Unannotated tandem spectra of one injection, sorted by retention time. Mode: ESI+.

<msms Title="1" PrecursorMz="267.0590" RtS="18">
<mz>95.061 110.071 114.056 146.069 152.068 156.078 164.082 169.038 186.115</mz>
<intensity>4 100 6 4 3 41 10 6 4</intensity>
</msms>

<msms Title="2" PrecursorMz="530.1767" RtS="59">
<mz>144.083 146.059 159.093 188.071 189.074 205.098</mz>
<intensity>4 17 4 100 12 14</intensity>
</msms>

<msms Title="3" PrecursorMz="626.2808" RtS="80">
<mz>287.949 383.196 413.976 540.008 541.008 542.003 622.034 623.030 624.033</mz>
<intensity>3 4 3 8 14 4 4 100 35</intensity>
</msms>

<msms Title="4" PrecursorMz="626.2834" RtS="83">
<mz>332.999 383.191 394.977 416.950 478.999 540.007 541.014 559.017 622.018 623.030 624.033</mz>
<intensity>5 6 3 3 6 3 13 5 3 100 32</intensity>
</msms>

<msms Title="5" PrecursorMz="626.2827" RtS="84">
<mz>393.971 456.987 478.989 541.007 542.010 622.033 623.030 624.031 626.283</mz>
<intensity>3 3 7 13 5 6 100 35 4</intensity>
</msms>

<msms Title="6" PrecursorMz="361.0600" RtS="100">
<mz>105.034 106.035 107.050 162.054 180.065 181.068 200.127</mz>
<intensity>100 12 4 3 39 8 5</intensity>
</msms>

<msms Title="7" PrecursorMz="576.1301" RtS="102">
<mz>174.024 192.034 210.043 218.014 228.056 236.024 254.035 255.037 272.045 309.092 327.099 345.112 353.080 371.091 397.071 398.074 415.080 416.084</mz>
<intensity>35 54 23 90 13 100 71 11 15 30 31 18 14 13 88 18 87 14</intensity>
</msms>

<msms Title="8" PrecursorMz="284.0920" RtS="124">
<mz>91.053 92.058 97.991 116.001 124.007 130.050 142.019 151.049 152.032 185.023 188.038 200.039 203.034 206.048 218.049 242.076 259.076 277.085</mz>
<intensity>100 16 21 16 22 22 27 22 21 25 27 17 29 17 20 19 57 24</intensity>
</msms>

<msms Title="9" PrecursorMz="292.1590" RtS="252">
<mz>95.087 115.055 116.058 122.031 130.044 143.050 159.043 171.043 172.047 173.061 201.054 202.057</mz>
<intensity>8 28 6 6 6 29 8 28 5 9 100 23</intensity>
</msms>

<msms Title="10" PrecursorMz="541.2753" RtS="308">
<mz>120.990 145.004 162.111 165.013 178.993 221.003 383.255 481.260 524.273 541.273</mz>
<intensity>3 2 11 3 5 5 2 3 2 100</intensity>
</msms>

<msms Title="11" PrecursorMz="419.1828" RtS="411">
<mz>146.981 203.045 221.054 321.142 419.183</mz>
<intensity>10 4 11 17 100</intensity>
</msms>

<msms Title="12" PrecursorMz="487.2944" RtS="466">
<mz>263.046 264.050 319.112 320.110 375.172 376.178 393.177 431.239</mz>
<intensity>46 7 79 17 100 29 5 23</intensity>
</msms>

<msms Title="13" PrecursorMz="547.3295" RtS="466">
<mz>263.048 319.109 320.111 375.173 376.174 377.182 431.234 432.236 487.298 509.281 510.283</mz>
<intensity>4 37 7 100 32 4 34 10 18 16 6</intensity>
</msms>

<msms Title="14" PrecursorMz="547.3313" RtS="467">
<mz>263.048 319.108 320.113 375.172 376.172 431.235 432.236 453.224 487.294 488.298 509.279 510.277</mz>
<intensity>4 30 5 100 31 36 14 5 14 7 17 7</intensity>
</msms>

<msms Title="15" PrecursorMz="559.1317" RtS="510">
<mz>559.130</mz>
<intensity>100</intensity>
</msms>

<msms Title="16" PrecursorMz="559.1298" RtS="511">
<mz>559.129</mz>
<intensity>100</intensity>
</msms>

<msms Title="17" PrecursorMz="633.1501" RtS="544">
<mz>357.072 633.150</mz>
<intensity>1 100</intensity>
</msms>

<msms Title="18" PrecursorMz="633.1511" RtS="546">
<mz>633.151</mz>
<intensity>100</intensity>
</msms>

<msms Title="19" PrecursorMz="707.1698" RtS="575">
<mz>149.045 184.887 281.054 287.013 301.057 341.011 355.071 356.069 357.071 361.025 644.011 645.016 646.033 707.169</mz>
<intensity>1 1 1 1 1 1 1 1 1 1 1 1 1 100</intensity>
</msms>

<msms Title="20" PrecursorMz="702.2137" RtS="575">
<mz>149.044 223.063 225.045 281.051 285.012 297.083 299.064 341.016 342.021 355.070 356.076 357.073 359.027 360.032 371.100 373.093 429.085 644.008</mz>
<intensity>16 58 15 20 42 24 29 29 18 100 31 32 28 25 38 16 31 37</intensity>
</msms>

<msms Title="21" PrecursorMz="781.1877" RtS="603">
<mz>223.064 225.064 281.050 285.009 299.062 300.063 301.059 355.070 356.071 357.071 358.068 359.030 361.024 371.103 372.100 373.097 431.086 781.188</mz>
<intensity>3 2 2 2 2 2 2 5 5 6 2 2 2 2 2 2 2 100</intensity>
</msms>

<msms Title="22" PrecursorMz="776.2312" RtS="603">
<mz>223.064 224.065 281.053 285.009 297.082 299.063 300.064 341.020 355.070 356.071 357.068 359.028 360.030 371.103 372.103 373.092 429.089 430.093</mz>
<intensity>42 12 22 26 16 35 11 18 100 37 20 34 13 35 13 9 21 10</intensity>
</msms>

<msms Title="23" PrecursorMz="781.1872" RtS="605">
<mz>223.064 224.061 225.059 281.049 283.047 285.008 297.078 299.062 301.062 355.071 356.069 357.067 358.063 359.034 360.028 371.104 431.089 781.190</mz>
<intensity>4 3 3 3 2 3 2 5 5 6 5 6 3 2 3 3 2 100</intensity>
</msms>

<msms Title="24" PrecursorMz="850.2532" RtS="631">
<mz>223.065 267.000 281.053 285.012 297.082 299.061 341.018 355.069 356.072 357.070 359.029 371.102 372.102 373.096 429.089 430.094 431.088 445.123</mz>
<intensity>24 9 20 12 12 29 15 100 36 23 28 34 13 8 25 15 8 15</intensity>
</msms>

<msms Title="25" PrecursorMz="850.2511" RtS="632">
<mz>223.064 225.045 266.998 281.051 285.009 299.062 300.062 341.017 355.071 356.070 357.069 359.030 360.031 371.099 372.102 429.089 430.087 445.117</mz>
<intensity>20 9 9 15 15 30 9 14 100 39 26 27 11 30 12 25 11 12</intensity>
</msms>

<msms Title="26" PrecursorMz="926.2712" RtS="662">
<mz>223.064 281.051 285.009 299.064 341.019 355.070 356.072 357.070 359.028 360.029 371.101 372.102 373.097 429.089 430.089 431.086 445.123 446.122</mz>
<intensity>19 19 13 22 16 100 35 24 30 8 45 17 10 41 16 9 13 8</intensity>
</msms>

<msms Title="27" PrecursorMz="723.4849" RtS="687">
<mz>495.266 496.268 551.328 552.327 607.391 608.393 663.453 664.456 685.434 686.438 687.446</mz>
<intensity>15 7 14 5 14 7 13 7 100 24 7</intensity>
</msms>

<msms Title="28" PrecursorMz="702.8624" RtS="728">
<mz>90.977 158.964 226.952 227.955 362.926 430.916</mz>
<intensity>6 25 100 4 15 9</intensity>
</msms>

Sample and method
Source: Homo sapiens
Acquired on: maXis
Clinical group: pregnant
Method: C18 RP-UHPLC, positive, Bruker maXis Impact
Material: urine
Treatment: before probiotic supplement
Project: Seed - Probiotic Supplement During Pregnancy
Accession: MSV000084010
